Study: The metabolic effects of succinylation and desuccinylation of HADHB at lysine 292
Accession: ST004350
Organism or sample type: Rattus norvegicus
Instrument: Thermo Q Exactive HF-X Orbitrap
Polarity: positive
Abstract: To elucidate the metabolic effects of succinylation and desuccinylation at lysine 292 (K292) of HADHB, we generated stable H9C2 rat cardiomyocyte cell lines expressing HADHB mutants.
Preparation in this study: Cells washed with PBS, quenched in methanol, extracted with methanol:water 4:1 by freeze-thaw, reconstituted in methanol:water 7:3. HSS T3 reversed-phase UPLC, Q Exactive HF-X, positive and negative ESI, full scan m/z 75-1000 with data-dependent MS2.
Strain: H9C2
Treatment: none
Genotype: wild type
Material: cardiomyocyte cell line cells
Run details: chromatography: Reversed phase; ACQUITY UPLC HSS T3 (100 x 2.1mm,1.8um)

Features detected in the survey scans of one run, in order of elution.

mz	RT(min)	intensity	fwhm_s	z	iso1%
343.540	2.44	2.2e6	5	3	47
435.247	2.44	2.2e6	5	-	-
490.763	2.44	1.8e6	5	2	45
266.841	2.44	1.6e6	5	3	55
593.266	2.44	1.6e6	6	-	-
362.942	2.44	1.4e6	5	-	-
235.652	2.44	1.4e6	4	-	-
478.156	2.44	1.4e6	4	-	-
262.636	2.44	1.2e6	4	-	-
492.261	2.44	1.2e6	7	-	-
215.655	2.44	9.4e5	4	-	-
144.048	2.44	9.0e5	6	-	-
174.022	2.44	8.7e5	10	-	-
350.211	2.45	3.4e6	5	2	41
231.121	2.45	2.6e6	6	-	-
423.729	2.45	1.8e6	4	-	-
338.698	2.45	1.3e6	6	-	-
590.507	2.45	1.3e6	5	-	-
406.233	2.45	1.0e6	7	-	-
209.139	2.45	1.0e6	5	-	-
221.577	2.47	3.0e6	7	2	25
442.146	2.47	2.8e6	7	-	-
241.172	2.47	2.2e6	5	-	-
301.684	2.47	1.7e6	4	-	-
590.306	2.47	1.1e6	10	-	-
393.721	2.47	9.9e5	5	-	-
395.208	2.48	3.6e6	5	2	38
295.095	2.48	3.1e6	6	-	-
307.697	2.48	2.6e6	6	-	-
327.148	2.48	2.1e6	4	-	-
255.090	2.48	1.9e6	8	-	-
789.409	2.48	1.5e6	4	1	43
363.216	2.48	1.3e6	4	-	-
221.129	2.48	9.0e5	5	-	-
469.470	2.48	8.4e5	5	-	-
571.302	2.49	4.7e6	5	-	-
260.152	2.49	1.9e6	5	-	-
275.159	2.49	1.9e6	5	-	-
248.095	2.50	1.5e6	5	-	-
354.210	2.50	1.4e6	14	-	-
